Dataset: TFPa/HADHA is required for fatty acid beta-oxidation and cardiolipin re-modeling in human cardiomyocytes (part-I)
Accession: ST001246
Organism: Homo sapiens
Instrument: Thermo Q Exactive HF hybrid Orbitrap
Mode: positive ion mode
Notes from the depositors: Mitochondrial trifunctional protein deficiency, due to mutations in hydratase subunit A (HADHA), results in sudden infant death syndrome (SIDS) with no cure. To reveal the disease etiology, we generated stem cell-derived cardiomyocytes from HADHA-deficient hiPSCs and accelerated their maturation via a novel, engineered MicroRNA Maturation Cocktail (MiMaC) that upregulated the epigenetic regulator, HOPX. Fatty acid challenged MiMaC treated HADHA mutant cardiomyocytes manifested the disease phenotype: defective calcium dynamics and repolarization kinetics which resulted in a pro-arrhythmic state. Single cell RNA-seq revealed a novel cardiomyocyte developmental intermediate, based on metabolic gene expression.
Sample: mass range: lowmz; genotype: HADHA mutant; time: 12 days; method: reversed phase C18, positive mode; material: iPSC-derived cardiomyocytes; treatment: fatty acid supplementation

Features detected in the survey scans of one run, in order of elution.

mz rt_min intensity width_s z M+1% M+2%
413.2660 4.73 6.6e5 2 - - -
706.8940 4.73 5.2e5 2 - - -
177.1373 4.73 5.2e5 4 - - -
393.2902 4.73 2.5e5 4 - - -
206.0892 4.74 7.8e5 6 - - -
760.5114 4.74 5.4e5 4 - - -
653.5496 4.74 2.2e6 4 - - -
772.5266 4.74 6.5e5 3 - - -
914.5830 4.74 6.0e5 4 - - -
762.6006 4.74 6.0e5 4 - - -
200.0737 4.74 4.8e5 4 - - -
746.5110 4.74 4.8e5 2 - - -
182.6498 4.74 4.7e5 3 - - -
445.3671 4.74 2.4e5 7 - - -
744.5532 4.75 3.1e6 4 1 50 -
736.5117 4.75 3.0e6 2 1 38 -
790.5369 4.75 2.9e6 2 1 45 -
770.5692 4.75 2.6e6 7 1 53 -
740.5580 4.75 2.5e6 4 1 47 26
740.5217 4.75 2.5e6 4 1 45 -
786.5280 4.75 1.7e6 2 - - -
339.2892 4.75 1.6e6 2 - - -
182.3942 4.75 1.5e6 3 - - -
738.5486 4.75 1.5e6 2 - - -
714.5065 4.75 1.5e6 3 1 55 -
436.3420 4.75 1.1e6 6 1 23 -
182.3993 4.75 1.0e6 3 - - -
698.5572 4.75 9.8e5 2 - - -
935.5614 4.75 9.2e5 2 - - -
365.3051 4.75 7.4e5 2 - - -
182.6451 4.75 7.0e5 3 - - -
191.0701 4.75 6.9e5 5 - - -
816.5879 4.75 6.3e5 2 - - -
798.5623 4.75 5.7e5 2 - - -
714.5409 4.75 5.3e5 2 - - -
688.4905 4.75 1.9e6 2 1 65 -
156.1130 4.75 1.4e6 5 - - -
678.5429 4.75 1.4e6 2 - - -
823.5453 4.75 9.3e5 2 - - -
818.5901 4.75 9.3e5 3 - - -
212.0737 4.75 2.5e5 3 - - -
279.1507 4.76 3.0e5 8 - - -
492.4044 4.77 3.6e5 5 - - -
187.0573 4.77 3.3e5 3 - - -
736.5660 4.77 2.0e6 5 - - -
183.3909 4.77 2.0e6 9 - - -
728.5609 4.77 1.2e6 2 - - -
380.2793 4.77 9.3e5 7 - - -
183.6412 4.77 4.8e5 8 - - -
352.2480 4.78 2.7e5 6 - - -
183.3857 4.79 3.2e6 9 - - -
183.6365 4.79 7.6e5 3 - - -
219.0473 4.79 5.0e5 4 - - -
202.1429 4.79 4.2e5 6 - - -
130.1612 4.79 2.9e5 2 - - -
202.1477 4.79 2.5e5 5 - - -
429.3725 4.80 2.8e6 6 1 24 -
750.5635 4.80 2.1e6 2 - - -
156.8807 4.80 1.0e6 3 - - -
226.1436 4.80 1.0e6 3 - - -
605.5424 4.80 7.7e5 2 - - -
216.0951 4.80 7.6e5 4 - - -
156.8844 4.80 7.1e5 3 - - -
226.1499 4.80 5.6e5 4 - - -
226.3946 4.80 4.2e5 2 - - -
157.1317 4.80 3.4e5 4 - - -
226.4006 4.80 2.8e5 2 - - -
881.5923 4.81 2.1e6 3 - - -
717.5888 4.81 8.5e5 3 - - -
930.6058 4.83 2.0e6 5 - - -
708.6004 4.83 4.8e5 4 - - -
653.5505 4.85 1.8e6 3 - - -
304.2083 4.85 1.5e6 5 - - -
782.1693 4.85 1.1e6 4 - - -
757.4500 4.85 1.0e6 3 - - -
811.0664 4.85 8.5e5 3 - - -
551.5041 4.85 5.7e5 3 - - -
784.6601 4.86 1.5e6 4 - - -
714.5055 4.86 1.2e6 4 - - -
714.5428 4.86 2.0e6 3 1 43 -
931.6079 4.86 1.3e6 3 - - -
732.6528 4.86 9.8e5 2 - - -
754.5367 4.87 1.8e6 3 1 25 -
740.5585 4.88 1.2e6 2 - - -
863.5638 4.88 2.1e6 4 1 62 -
720.5524 4.89 2.8e6 3 1 40 -
830.5655 4.89 1.8e6 3 - - -
809.4994 4.90 2.3e6 2 - - -
202.3992 4.90 2.1e6 4 - - -
202.6495 4.90 4.8e5 3 - - -
141.0004 4.91 2.8e6 2 - - -
304.2136 4.91 1.5e6 5 - - -
215.0875 4.92 5.8e5 3 - - -
790.5751 4.92 2.9e6 4 1 48 -
784.7742 4.92 1.3e6 3 - - -
190.1401 4.93 2.3e6 4 - - -
124.9998 4.94 1.7e6 7 - - -
784.7322 4.94 1.2e6 4 - - -
769.5605 4.96 9.8e5 2 2 110 -
770.5687 4.97 2.2e6 3 1 30 -
